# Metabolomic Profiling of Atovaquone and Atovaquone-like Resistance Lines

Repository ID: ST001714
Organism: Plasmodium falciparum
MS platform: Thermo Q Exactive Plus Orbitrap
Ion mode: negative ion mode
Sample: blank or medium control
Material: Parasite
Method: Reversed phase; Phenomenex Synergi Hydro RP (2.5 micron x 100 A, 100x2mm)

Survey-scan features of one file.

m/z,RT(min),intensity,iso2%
238.994,0.90,3.8e5,7
251.051,0.90,1.0e5,-
396.983,0.90,9.1e4,-
333.055,0.90,6.0e4,-
127.001,0.91,3.7e5,-
209.004,0.91,9.8e4,-
173.104,0.91,9.5e4,-
145.098,0.91,7.6e4,-
260.976,0.93,8.7e4,-
185.043,0.93,6.6e4,-
116.972,0.94,1.1e5,-
141.000,0.94,8.1e4,-
385.081,0.97,5.9e4,-
303.077,0.99,1.1e5,9
240.970,1.01,7.7e4,-
300.158,1.08,6.0e4,-
245.034,1.11,8.0e4,-
305.069,1.11,6.2e4,-
374.992,1.11,5.9e4,-
308.957,1.11,5.8e4,-
368.229,1.14,1.1e5,-
263.994,1.16,3.3e5,-
160.935,1.16,1.5e5,-
203.973,1.16,1.1e5,-
183.005,1.16,7.1e4,-
191.073,1.16,6.6e4,-
254.959,1.16,5.6e4,-
234.976,1.19,3.6e5,-
159.939,1.19,1.6e5,-
236.971,1.19,1.4e5,-
202.987,1.19,1.1e5,-
174.947,1.19,7.3e4,-
156.944,1.19,6.4e4,-
192.958,1.19,6.0e4,-
104.035,1.20,7.9e4,-
186.038,1.20,5.6e4,-
163.061,1.21,1.3e5,-
329.971,1.21,8.5e4,-
405.099,1.22,2.1e5,-
361.052,1.22,8.1e4,-
309.080,1.22,5.3e4,-
96.970,1.23,3.1e5,-
313.023,1.23,6.9e4,-
181.114,1.24,1.7e5,-
266.981,1.24,9.0e4,-
101.024,1.24,7.6e4,-
399.082,1.25,2.9e5,-
256.104,1.25,2.3e5,-
89.022,1.25,1.6e5,-
181.039,1.25,1.5e5,-
414.067,1.25,1.1e5,-
421.064,1.25,1.0e5,-
295.064,1.25,8.7e4,-
101.023,1.25,6.9e4,-
317.124,1.25,5.8e4,-
498.065,1.25,5.4e4,-
130.944,1.26,2.6e5,-
114.934,1.26,2.5e5,-
300.130,1.26,1.9e5,-
341.181,1.26,1.4e5,-
270.119,1.26,1.3e5,-
245.042,1.26,9.6e4,-
244.067,1.26,8.4e4,-
244.100,1.26,8.3e4,-
255.072,1.26,7.0e4,-
621.126,1.26,6.5e4,-
356.193,1.26,5.5e4,-
388.151,1.26,5.5e4,-
419.170,1.27,2.0e5,-
428.062,1.27,1.5e5,-
273.083,1.27,1.4e5,-
405.107,1.27,1.4e5,-
445.154,1.27,1.2e5,-
401.130,1.27,1.0e5,-
301.005,1.27,8.5e4,-
206.072,1.27,8.1e4,-
419.070,1.27,6.7e4,-
161.045,1.27,6.5e4,-
323.171,1.27,6.4e4,-
505.175,1.27,6.1e4,-
340.064,1.27,5.9e4,-
96.969,1.28,3.7e5,-
89.024,1.28,1.8e5,-
237.091,1.28,1.5e5,-
345.078,1.28,1.3e5,-
119.035,1.28,1.1e5,-
407.115,1.28,1.1e5,-
181.338,1.28,1.0e5,-
228.072,1.28,8.0e4,-
297.119,1.28,7.9e4,-
180.805,1.28,7.5e4,-
142.087,1.28,5.9e4,-
89.023,1.29,1.8e5,-
113.024,1.29,9.3e4,-
344.156,1.29,7.6e4,-
164.064,1.29,7.2e4,-
283.103,1.29,7.0e4,-
389.147,1.30,1.8e5,-
179.057,1.30,8.5e4,-
181.300,1.30,7.9e4,-
